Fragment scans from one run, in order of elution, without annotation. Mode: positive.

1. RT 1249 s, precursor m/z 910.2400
<peaks>
656.5872, 4
472.1136, 4
431.0877, 11
430.0883, 6
429.0894, 11
415.0388, 4
378.8790, 3
361.0274, 20
360.0284, 13
359.0297, 30
357.0688, 62
356.0714, 47
355.0706, 100
343.0178, 17
342.0186, 15
341.0183, 34
327.3347, 3
301.0613, 13
300.0630, 14
299.0624, 38
287.0080, 10
286.0096, 13
285.0098, 38
283.0490, 18
282.0516, 15
281.0517, 50
268.9975, 7
267.0001, 26
227.0415, 5
226.0441, 4
225.0445, 24
224.0644, 10
223.0640, 40
221.0848, 5
207.0341, 7
149.0454, 16
</peaks>

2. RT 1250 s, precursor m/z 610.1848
<peaks>
418.9958, 4
415.0376, 10
400.9857, 14
355.0709, 100
344.9775, 3
326.9663, 2
299.0624, 14
285.0102, 21
281.0516, 19
266.9998, 10
239.0954, 9
221.0850, 30
149.0452, 14
147.0660, 4
</peaks>

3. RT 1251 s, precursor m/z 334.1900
<peaks>
324.8430, 6
317.1524, 100
316.1812, 71
299.0490, 12
298.3675, 16
292.2165, 6
290.0724, 14
276.2187, 10
275.0868, 12
274.2279, 19
271.2065, 13
257.1217, 5
256.2548, 4
229.2522, 6
215.1671, 16
211.1134, 6
207.2325, 4
193.1116, 6
186.9827, 8
178.1713, 5
171.1549, 25
169.0401, 16
167.0303, 13
157.0261, 30
155.0133, 14
151.1467, 5
149.1482, 20
141.1004, 9
137.0711, 5
130.9530, 9
125.1685, 14
123.0596, 12
115.0511, 21
111.0708, 15
99.1281, 27
69.0798, 4
</peaks>

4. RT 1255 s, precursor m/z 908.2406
<peaks>
906.5513, 3
652.0302, 2
634.3217, 2
524.2385, 2
514.7921, 2
461.1010, 3
441.1130, 2
429.0889, 10
415.0352, 5
371.1055, 4
359.0292, 33
355.0707, 100
341.0184, 38
299.0623, 30
285.0102, 35
283.2635, 17
281.0515, 40
266.9993, 19
236.9301, 2
225.0437, 18
223.0640, 28
221.0838, 3
207.0336, 4
206.9574, 2
149.0452, 14
147.0656, 4
</peaks>

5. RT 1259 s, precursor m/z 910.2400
<peaks>
627.9359, 2
431.0900, 7
430.0865, 4
429.0883, 8
416.0359, 3
371.1012, 4
361.0284, 11
360.0294, 14
359.0292, 29
357.0683, 53
356.0712, 42
355.0707, 100
343.0176, 16
342.0191, 15
341.0178, 33
301.0589, 12
300.0632, 12
299.0622, 25
287.0069, 11
286.0101, 13
285.0101, 36
283.0485, 13
282.0512, 11
281.0517, 39
268.9973, 5
267.9999, 6
266.9991, 18
265.3002, 2
225.0442, 17
224.0678, 3
223.0639, 31
209.0156, 3
207.0339, 3
156.0905, 2
149.0449, 13
147.0652, 3
</peaks>

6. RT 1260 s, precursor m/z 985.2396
<peaks>
969.1918, 37
967.9117, 38
958.7856, 29
955.4567, 14
954.4059, 23
951.2392, 100
941.3670, 18
935.2051, 28
934.2462, 19
928.5809, 10
926.0854, 29
923.0912, 20
901.1639, 12
898.2490, 24
896.9348, 11
883.8177, 21
875.5319, 12
870.4613, 13
865.3314, 36
856.6281, 14
826.9425, 11
760.7800, 11
718.9968, 10
718.3596, 10
702.4515, 11
670.9489, 11
662.7175, 11
658.4517, 11
623.8469, 11
599.7984, 14
584.4146, 13
521.5060, 13
495.4406, 13
443.2047, 16
383.3197, 13
339.1236, 11
</peaks>

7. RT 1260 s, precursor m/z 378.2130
<peaks>
361.2576, 100
360.2732, 90
359.1823, 10
343.2210, 18
342.2940, 14
336.0927, 11
320.2007, 8
319.0922, 8
318.3080, 25
301.1273, 11
292.3575, 6
290.1477, 7
266.2267, 5
253.2867, 6
248.2068, 30
230.9437, 10
222.1843, 8
195.1844, 8
181.2033, 7
177.1346, 5
171.1284, 11
169.1366, 10
157.0749, 31
153.1456, 9
142.0793, 12
141.0501, 37
137.1608, 9
123.1099, 18
115.0810, 28
113.1190, 26
111.0605, 26
109.0802, 13
101.0854, 24
99.0591, 30
97.1034, 25
85.0192, 7
</peaks>

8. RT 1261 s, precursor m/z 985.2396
<peaks>
967.7866, 62
967.0431, 25
950.2350, 100
949.1726, 61
941.5329, 40
934.1431, 19
927.4026, 21
925.8698, 20
925.2495, 40
923.7902, 23
912.9830, 19
879.6254, 17
865.4512, 15
855.4816, 21
852.9717, 22
755.4789, 26
729.4891, 17
725.2656, 24
712.1914, 29
683.3990, 19
679.6722, 15
670.5223, 18
639.4805, 16
625.3547, 25
589.9357, 20
585.3875, 20
581.2310, 25
569.3810, 30
559.5770, 18
551.4518, 20
543.4319, 21
423.3351, 29
408.4568, 21
353.0959, 17
351.1954, 17
327.1913, 22
</peaks>

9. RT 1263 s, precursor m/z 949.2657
<peaks>
933.2675, 100
931.9272, 21
930.7968, 5
913.0052, 2
905.3406, 2
891.1008, 3
889.6105, 6
888.7104, 6
861.3424, 2
859.1257, 2
845.2277, 15
843.9977, 2
819.6612, 4
771.3059, 5
717.5649, 2
635.4912, 2
631.5461, 3
</peaks>

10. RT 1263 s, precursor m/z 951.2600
<peaks>
937.2372, 3
935.2481, 100
933.7684, 23
932.7316, 8
923.9737, 7
916.1151, 6
897.3853, 4
892.6292, 4
891.6715, 12
890.7913, 10
886.9661, 3
866.4613, 3
863.0355, 4
861.5574, 4
847.2077, 13
845.3179, 3
839.8795, 3
821.7060, 4
810.7054, 3
773.0344, 4
737.4444, 3
736.5740, 4
725.4871, 5
712.6208, 3
707.5764, 5
691.5456, 3
684.9129, 3
677.3435, 4
658.1768, 4
591.4763, 3
580.2437, 4
551.0813, 3
549.3459, 3
518.8246, 4
419.3961, 3
221.0291, 3
</peaks>

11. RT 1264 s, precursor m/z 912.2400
<peaks>
744.8071, 7
656.6497, 9
603.2773, 7
594.9271, 6
432.0916, 8
362.0273, 8
361.0272, 28
360.0294, 18
359.0314, 20
358.0681, 40
357.0680, 100
356.0717, 66
355.0704, 74
344.0170, 10
343.0161, 36
342.0157, 21
341.0176, 29
338.7087, 7
301.0594, 20
300.0610, 17
299.0626, 28
287.0062, 22
286.0094, 24
285.0094, 35
284.0501, 9
283.0483, 33
282.0516, 23
281.0513, 31
268.0003, 11
266.9999, 11
227.0391, 8
225.0499, 22
224.0634, 12
223.0639, 35
203.1545, 6
149.0457, 22
</peaks>

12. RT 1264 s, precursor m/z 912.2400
<peaks>
894.7091, 13
893.7480, 23
523.1500, 22
521.3891, 18
505.0617, 12
449.1456, 44
448.1774, 51
447.0986, 100
446.1531, 54
445.1323, 44
433.1873, 19
432.1121, 18
431.0786, 69
430.1000, 35
429.0739, 25
375.0257, 26
374.1100, 44
373.0923, 78
372.1137, 45
371.1360, 45
360.9789, 15
359.0484, 19
358.1525, 21
357.1101, 54
356.1050, 32
355.0900, 34
343.0643, 34
342.0247, 34
341.0396, 23
283.0592, 29
282.0529, 14
281.1259, 31
269.1302, 21
268.1582, 15
267.0418, 23
251.0641, 13
</peaks>

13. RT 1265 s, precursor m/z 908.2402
<peaks>
429.0885, 13
415.0325, 4
371.1008, 4
359.0292, 26
355.0707, 100
341.0185, 34
299.0625, 26
297.0814, 4
285.0102, 28
281.0518, 40
266.9994, 12
225.0434, 12
223.0641, 22
207.0325, 4
149.0450, 8
147.0662, 2
</peaks>

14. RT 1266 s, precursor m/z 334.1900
<peaks>
317.2196, 97
316.1207, 100
306.3174, 6
299.1005, 16
298.1071, 5
292.1851, 5
288.2885, 7
283.2100, 5
276.2728, 5
274.2130, 21
271.1082, 4
259.0604, 4
215.1002, 29
209.8402, 4
204.2358, 9
203.2534, 5
184.8892, 6
173.1791, 5
171.1168, 18
169.2030, 15
167.0931, 12
157.1177, 19
149.1287, 15
143.1765, 5
141.0853, 5
139.0556, 9
137.1589, 7
131.0714, 5
125.1139, 5
123.1161, 5
115.1350, 16
113.0625, 13
111.0591, 14
109.0561, 10
101.0579, 20
99.0700, 17
</peaks>

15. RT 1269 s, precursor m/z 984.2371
<peaks>
969.8095, 36
969.0277, 15
968.3494, 100
967.1333, 11
955.3796, 17
954.6174, 12
951.3990, 32
942.6168, 14
940.0416, 15
928.2359, 16
926.9657, 22
926.2715, 19
897.7331, 12
892.0687, 18
872.4922, 17
805.1397, 18
789.2902, 26
786.0852, 13
757.6738, 13
749.7545, 13
723.3941, 12
713.1752, 18
708.6108, 12
699.8102, 12
679.0370, 11
626.3801, 12
565.1298, 11
542.2614, 16
529.2979, 12
491.2523, 17
488.4177, 13
476.5736, 14
395.0903, 11
375.2285, 12
373.1405, 23
205.9449, 14
</peaks>

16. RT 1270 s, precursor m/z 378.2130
<peaks>
369.7467, 5
361.2152, 89
360.2559, 100
359.3504, 9
343.2908, 18
342.2675, 12
335.2132, 6
332.2966, 5
320.2769, 6
319.2661, 13
318.2372, 29
315.2772, 5
290.2885, 12
287.1035, 5
256.0626, 5
248.1695, 19
231.1468, 4
222.2576, 8
220.2441, 4
213.2285, 4
208.0344, 4
173.1957, 4
171.2027, 12
169.1729, 4
165.1585, 4
157.1298, 27
155.0874, 12
141.0835, 17
131.0304, 4
125.1387, 11
123.0842, 30
121.1506, 7
115.0392, 40
113.0667, 28
99.1368, 38
95.1049, 10
</peaks>

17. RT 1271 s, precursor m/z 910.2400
<peaks>
642.6072, 5
538.6533, 6
529.2318, 7
515.3366, 5
429.0901, 9
389.9227, 6
361.0286, 9
360.0296, 11
359.0278, 24
357.0688, 46
356.0708, 35
355.0707, 100
345.6671, 5
343.0141, 12
342.0154, 14
341.0179, 31
301.0575, 10
300.0664, 11
299.0618, 39
287.0060, 11
285.0099, 38
283.0493, 19
282.0505, 13
281.0518, 49
266.9976, 13
258.8384, 5
230.7751, 5
225.0456, 22
223.0635, 37
211.2207, 6
207.0301, 6
164.8527, 7
150.0239, 5
149.0447, 13
123.9425, 5
</peaks>

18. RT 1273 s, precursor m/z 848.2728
<peaks>
804.7894, 6
671.9493, 5
631.4998, 5
628.3118, 5
549.8291, 5
543.3018, 5
515.7120, 5
503.7304, 6
439.2647, 6
429.0904, 12
359.0294, 34
355.0707, 100
341.0185, 51
321.8055, 6
313.8232, 5
307.2173, 5
299.0614, 34
285.0095, 28
281.0512, 43
266.9994, 17
254.8616, 6
225.0441, 12
223.0637, 14
149.0449, 25
147.0664, 7
94.8967, 6
</peaks>

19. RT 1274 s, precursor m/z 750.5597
<peaks>
733.6913, 36
732.7009, 57
731.7428, 16
728.7029, 7
715.5352, 21
714.2949, 13
697.0792, 6
692.4473, 11
691.3525, 7
690.4131, 14
689.4240, 14
675.5587, 5
665.3419, 10
663.4922, 100
662.5152, 9
629.3295, 6
626.6287, 6
620.5201, 13
619.5386, 6
591.5070, 9
569.0284, 11
550.4491, 7
506.4148, 8
505.4290, 6
497.2670, 8
494.3472, 6
477.3466, 7
475.4927, 6
456.5223, 6
453.5101, 6
448.3838, 6
407.3358, 7
371.2626, 6
311.3525, 9
263.1318, 5
255.3059, 7
</peaks>

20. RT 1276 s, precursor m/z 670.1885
<peaks>
475.0045, 7
429.0896, 37
418.9965, 5
415.0385, 3
400.9857, 16
359.0293, 79
355.0710, 66
342.9983, 2
341.0189, 100
324.9865, 3
299.0626, 12
295.1041, 3
285.0103, 18
281.0517, 17
266.9998, 9
239.0955, 13
225.0436, 26
223.0640, 2
221.0851, 41
207.0330, 8
167.0558, 3
149.0453, 28
147.0660, 8
</peaks>

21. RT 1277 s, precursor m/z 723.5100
<peaks>
714.4198, 12
706.5853, 25
705.5743, 65
704.6039, 11
687.5016, 4
680.5842, 7
679.4673, 9
677.5639, 6
665.5765, 12
664.6002, 100
663.6773, 75
662.7347, 12
655.2894, 4
649.3569, 7
647.4189, 5
635.4288, 4
608.3506, 4
607.4949, 7
593.4034, 20
591.2065, 5
535.3441, 5
491.4279, 7
489.4500, 4
479.2686, 11
467.3748, 5
465.2998, 5
451.3040, 6
437.3384, 4
421.3970, 5
409.3968, 5
407.2028, 4
395.2775, 4
363.1515, 4
351.1634, 7
321.2192, 4
291.2891, 4
</peaks>

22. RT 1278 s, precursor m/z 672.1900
<peaks>
477.0015, 11
431.0874, 50
430.0908, 16
429.0889, 22
402.9832, 21
400.9839, 8
361.0272, 81
360.0295, 42
359.0291, 74
357.0684, 63
356.0713, 32
355.0709, 59
343.0167, 100
342.0193, 49
341.0184, 90
301.0601, 8
299.0621, 13
287.0070, 14
286.0099, 9
285.0103, 26
283.0488, 15
282.0522, 7
281.0512, 19
266.9983, 9
241.0921, 6
239.0956, 21
227.0399, 16
226.0436, 7
225.0433, 36
223.0813, 18
222.0854, 15
221.0850, 64
207.0329, 13
151.0415, 9
149.0452, 57
147.0661, 16
</peaks>

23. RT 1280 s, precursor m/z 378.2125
<peaks>
361.1876, 94
360.2850, 100
359.4243, 6
350.2658, 7
343.1122, 32
342.2398, 16
337.2148, 6
335.9500, 9
334.1407, 17
320.2564, 15
319.1479, 14
318.0264, 37
311.2905, 12
289.2628, 6
279.0921, 6
248.2018, 37
222.2372, 7
220.0888, 6
196.1451, 6
195.1562, 9
181.1808, 7
177.0162, 7
171.1111, 11
157.1830, 31
153.1726, 11
141.1824, 17
139.1696, 11
137.1433, 12
127.1602, 8
123.1301, 36
115.1042, 34
113.0861, 36
109.1462, 7
101.0375, 29
99.1191, 49
97.1337, 29
</peaks>

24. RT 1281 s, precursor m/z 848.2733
<peaks>
671.1798, 2
620.0941, 2
601.6504, 2
429.0878, 9
415.0411, 3
371.1049, 4
359.0287, 27
355.0707, 100
341.1755, 2
341.0186, 35
299.0623, 21
285.0099, 29
281.0515, 31
268.9793, 2
266.9990, 14
265.3342, 2
261.2363, 2
237.0800, 19
225.0425, 8
223.0645, 12
221.0848, 3
149.0449, 13
147.0643, 3
122.1405, 2
</peaks>

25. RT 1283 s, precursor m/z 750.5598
<peaks>
733.5895, 39
732.5021, 100
715.5068, 19
714.7388, 15
707.5759, 11
706.6040, 11
693.5630, 10
692.6797, 19
691.8450, 9
690.5640, 45
689.6439, 19
688.3557, 11
687.3428, 17
681.9735, 9
664.8541, 11
663.4886, 45
661.6157, 8
656.7351, 7
645.4162, 10
636.4976, 12
632.6078, 9
629.2974, 10
620.5073, 29
619.5701, 9
588.5419, 11
576.3674, 12
559.3743, 8
537.4926, 8
522.4398, 12
516.2243, 9
493.3446, 9
420.8495, 9
413.2173, 9
362.4294, 8
313.2794, 8
283.1918, 8
</peaks>

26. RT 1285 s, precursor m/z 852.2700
<peaks>
835.0757, 8
834.3400, 14
803.2023, 30
523.1674, 15
521.1200, 22
449.1328, 34
448.1039, 32
447.1176, 78
446.0817, 40
445.0674, 28
433.2222, 12
432.1193, 24
431.0863, 32
430.1741, 11
429.2008, 12
375.0808, 22
374.0847, 32
373.1010, 100
372.0745, 46
371.1459, 36
359.1044, 14
358.0480, 16
357.0881, 48
356.1453, 28
355.0348, 29
343.0585, 17
341.0347, 9
299.9572, 11
299.1161, 10
297.1354, 11
283.0352, 22
282.0018, 13
281.0591, 8
268.9400, 8
268.0656, 8
237.0935, 9
</peaks>

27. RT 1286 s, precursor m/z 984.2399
<peaks>
967.7561, 70
966.8153, 100
956.8026, 42
955.1481, 39
949.5411, 65
941.7934, 21
941.1234, 20
939.9231, 26
925.8754, 34
924.8482, 39
900.3164, 35
897.1917, 43
878.3397, 69
876.8748, 20
873.5353, 22
855.3234, 45
829.7669, 21
823.9024, 26
822.6385, 20
811.6955, 28
799.5930, 20
783.5764, 41
713.4222, 34
687.3110, 28
677.4367, 20
654.5820, 28
641.6297, 32
629.4352, 27
627.3505, 20
625.5292, 28
607.6327, 27
595.3801, 24
539.5820, 24
503.3220, 29
446.1706, 26
385.2629, 28
</peaks>

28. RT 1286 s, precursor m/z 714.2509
<peaks>
697.4869, 4
696.5425, 3
695.6265, 3
607.1663, 6
565.5629, 2
551.4970, 8
533.1118, 3
459.1080, 7
445.0914, 6
441.2913, 5
429.1968, 2
385.0266, 7
371.0637, 15
355.0432, 7
311.0596, 16
237.0656, 100
222.9812, 3
207.0280, 5
</peaks>

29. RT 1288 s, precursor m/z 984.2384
<peaks>
968.5201, 39
967.7388, 57
966.6255, 77
965.7838, 100
953.6131, 16
949.2309, 21
939.1333, 16
937.8246, 18
926.2526, 42
924.1534, 64
921.5477, 25
908.6064, 24
899.0189, 33
897.2795, 22
896.2354, 42
892.3074, 18
884.6116, 16
877.1204, 47
872.6471, 20
868.2205, 28
864.2844, 17
852.7736, 35
846.6588, 16
826.2823, 20
800.0358, 25
798.6587, 19
787.2250, 21
785.9024, 20
746.5070, 16
734.4857, 16
722.6382, 28
697.2744, 22
694.1488, 18
626.4028, 23
552.2086, 27
495.0290, 17
</peaks>

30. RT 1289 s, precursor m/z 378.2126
<peaks>
378.2151, 100
361.1355, 39
360.3191, 38
359.3258, 3
343.2249, 7
336.2503, 2
332.2389, 4
327.1862, 3
320.1992, 3
319.1686, 3
318.1227, 13
306.1201, 3
300.8159, 4
291.1505, 3
290.2080, 4
289.2030, 3
287.1826, 3
272.3187, 5
248.1393, 5
229.1287, 3
157.0641, 13
155.0880, 4
142.1209, 3
141.0993, 6
139.0649, 3
137.1194, 5
124.1372, 2
123.0685, 5
115.0902, 9
113.0441, 15
111.0998, 8
101.0487, 7
99.1334, 13
97.1333, 13
95.1331, 5
83.0976, 3
</peaks>

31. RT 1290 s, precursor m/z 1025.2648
<peaks>
1016.2402, 24
1009.0377, 29
1007.8493, 100
1007.0754, 99
994.6321, 23
993.2783, 53
989.6117, 48
967.8127, 36
965.6183, 63
945.4109, 25
940.4061, 21
938.0001, 43
936.9850, 90
935.3087, 18
921.2991, 47
915.9334, 20
895.7716, 24
881.8596, 19
837.6299, 34
833.2880, 25
811.4608, 17
795.5300, 24
765.3581, 18
724.6381, 22
723.6262, 57
711.5766, 20
703.4122, 19
695.5041, 17
693.4868, 19
668.7656, 18
665.3992, 32
639.4097, 21
593.3746, 18
561.4652, 17
513.0540, 21
507.2917, 34
</peaks>

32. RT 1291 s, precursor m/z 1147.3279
<peaks>
1119.4685, 5
1114.0951, 6
1113.3920, 100
1112.7620, 27
1111.9097, 28
1110.7456, 5
1097.1869, 10
1074.2781, 5
1061.5414, 5
1059.0336, 4
1034.5249, 3
976.0377, 10
975.1887, 6
833.5106, 2
769.6815, 9
578.0054, 5
577.3672, 7
551.3843, 7
507.2413, 5
503.3338, 3
446.1502, 7
445.1321, 4
430.1343, 4
429.2074, 16
373.1537, 3
371.3695, 3
357.1612, 13
355.9408, 8
355.1688, 28
331.2054, 5
298.2643, 3
266.1887, 3
</peaks>

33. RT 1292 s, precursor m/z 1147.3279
<peaks>
1140.1406, 7
1117.2983, 8
1112.5472, 100
1111.7944, 33
1111.0311, 46
1108.9742, 6
1104.5643, 10
1096.1157, 9
1087.3279, 15
1085.7539, 5
1073.5811, 9
1062.7144, 16
1028.5887, 7
988.9707, 6
890.4112, 5
872.7892, 7
783.0504, 13
781.6226, 7
729.9924, 6
677.1995, 5
651.6161, 8
612.1332, 11
578.1796, 8
577.2009, 9
503.1574, 12
430.2841, 31
429.2894, 48
413.2571, 6
378.2797, 8
371.1229, 7
356.1948, 13
355.1685, 45
341.2075, 13
281.1565, 6
267.8992, 7
236.9715, 6
</peaks>

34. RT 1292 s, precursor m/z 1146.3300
<peaks>
1129.0526, 4
1127.9967, 7
1119.1533, 2
1111.3231, 100
1109.3643, 4
1095.5029, 8
1087.1002, 3
1057.8597, 3
1054.4319, 7
997.7914, 3
987.2003, 4
873.1323, 2
872.4971, 3
801.5861, 3
758.3458, 2
749.5305, 3
682.6579, 2
669.4126, 3
651.1789, 4
577.2507, 5
569.6147, 2
503.2370, 22
445.2889, 7
429.1645, 19
371.2665, 5
355.1293, 26
341.1110, 11
299.1432, 3
267.1941, 2
</peaks>

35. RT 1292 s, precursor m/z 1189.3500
<peaks>
1143.4812, 66
1142.7469, 55
1142.1387, 90
1139.5559, 36
1101.5015, 53
1100.6241, 100
1090.7700, 46
1071.3805, 59
1060.8370, 70
1051.8660, 45
1006.8269, 54
999.3876, 80
990.0790, 21
967.0520, 27
959.1688, 97
949.5591, 32
933.8059, 34
837.7249, 57
818.9316, 32
683.2291, 27
650.5190, 74
582.5123, 84
537.5891, 33
449.3244, 52
386.1461, 55
</peaks>

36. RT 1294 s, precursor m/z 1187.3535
<peaks>
1170.0057, 50
1169.3633, 50
1158.4912, 33
1155.4349, 79
1153.1476, 96
1143.4629, 100
1138.9337, 25
1127.4626, 89
1114.6099, 27
1099.1881, 48
1098.5767, 50
1096.9652, 25
1087.0746, 50
1069.5603, 24
1056.7534, 42
1040.4740, 83
1019.7003, 50
1015.8762, 41
1011.0218, 65
998.9556, 30
989.5078, 49
979.7356, 48
971.5977, 45
912.9696, 23
875.6241, 45
789.3238, 44
787.4686, 51
739.2643, 58
736.0236, 36
705.7166, 62
593.3536, 43
579.9214, 83
557.4154, 35
535.4211, 49
485.3900, 60
455.3896, 34
</peaks>

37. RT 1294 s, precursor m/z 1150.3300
<peaks>
1142.6183, 26
1132.7037, 26
1128.5488, 12
1115.3972, 100
1114.6119, 95
1096.6219, 36
1090.8270, 27
1083.2742, 13
1078.7673, 51
1065.5367, 17
1062.1412, 24
1029.5751, 14
1005.5271, 11
924.6047, 16
895.7811, 13
890.5525, 14
880.7026, 24
869.4874, 12
863.3647, 13
734.6501, 20
673.5966, 14
624.4214, 18
558.2151, 16
538.3433, 8
506.0925, 9
503.2847, 31
433.4050, 9
432.1204, 20
431.1802, 14
430.1724, 21
429.0465, 42
357.0168, 32
341.9004, 17
341.1744, 18
297.0983, 17
267.1416, 10
</peaks>

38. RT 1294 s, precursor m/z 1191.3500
<peaks>
1167.6992, 37
1159.6127, 15
1149.0138, 10
1146.9955, 22
1134.0527, 65
1131.6632, 100
1104.0170, 33
1101.3405, 9
1095.9615, 15
1093.9866, 11
1075.6895, 10
1063.2928, 28
1061.7672, 16
1059.3463, 15
1052.7010, 23
1005.6990, 22
999.3671, 10
989.6851, 39
966.8007, 20
961.6122, 40
942.7805, 32
936.2656, 10
931.0245, 42
900.7020, 30
891.2947, 42
849.6093, 31
831.8473, 53
787.7413, 28
757.4465, 35
737.3320, 12
640.6180, 12
632.0166, 25
571.4499, 14
497.2779, 19
490.4106, 28
313.9494, 15
</peaks>

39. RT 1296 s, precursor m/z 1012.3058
<peaks>
995.8655, 2
994.9255, 3
994.0776, 2
977.3392, 32
963.3855, 100
962.6686, 32
961.5795, 11
960.6838, 2
952.2410, 3
947.2608, 5
741.2462, 8
725.1614, 5
667.2754, 3
651.1757, 4
593.2800, 4
577.2040, 3
519.2321, 7
503.0902, 70
501.9604, 2
445.0862, 12
429.1365, 72
371.0961, 18
359.1201, 3
355.0712, 45
341.1246, 6
324.9960, 2
299.0510, 5
281.0570, 17
267.0458, 3
</peaks>

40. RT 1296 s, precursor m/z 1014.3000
<peaks>
979.3487, 28
977.9065, 2
965.4095, 100
964.6151, 33
963.5073, 13
962.7626, 3
949.3633, 5
948.7061, 2
929.6567, 3
743.2803, 4
727.3004, 4
669.3551, 3
653.1796, 2
594.8856, 3
579.0930, 4
521.2739, 3
519.2407, 3
505.1666, 24
504.1564, 17
503.1226, 24
447.2954, 6
446.2694, 3
445.1869, 7
431.0601, 26
430.0945, 17
429.1241, 29
372.1492, 3
371.2946, 11
357.1443, 11
356.1648, 13
355.0897, 20
341.1084, 4
298.9962, 3
283.1704, 4
282.2722, 6
281.2522, 11
</peaks>

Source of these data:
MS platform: LTQ Velos ETD
Study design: Plasma lipidomics (LC-MS/MS) of people in a rare undiagnosed disease network, their relatives and a reference population without known metabolic disease. The design supports comparing patient and family samples against reference individuals, with blanks and NIST plasma QCs monitoring data quality.
Method: LC-MS/MS lipidomics positive mode
Run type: blank
Data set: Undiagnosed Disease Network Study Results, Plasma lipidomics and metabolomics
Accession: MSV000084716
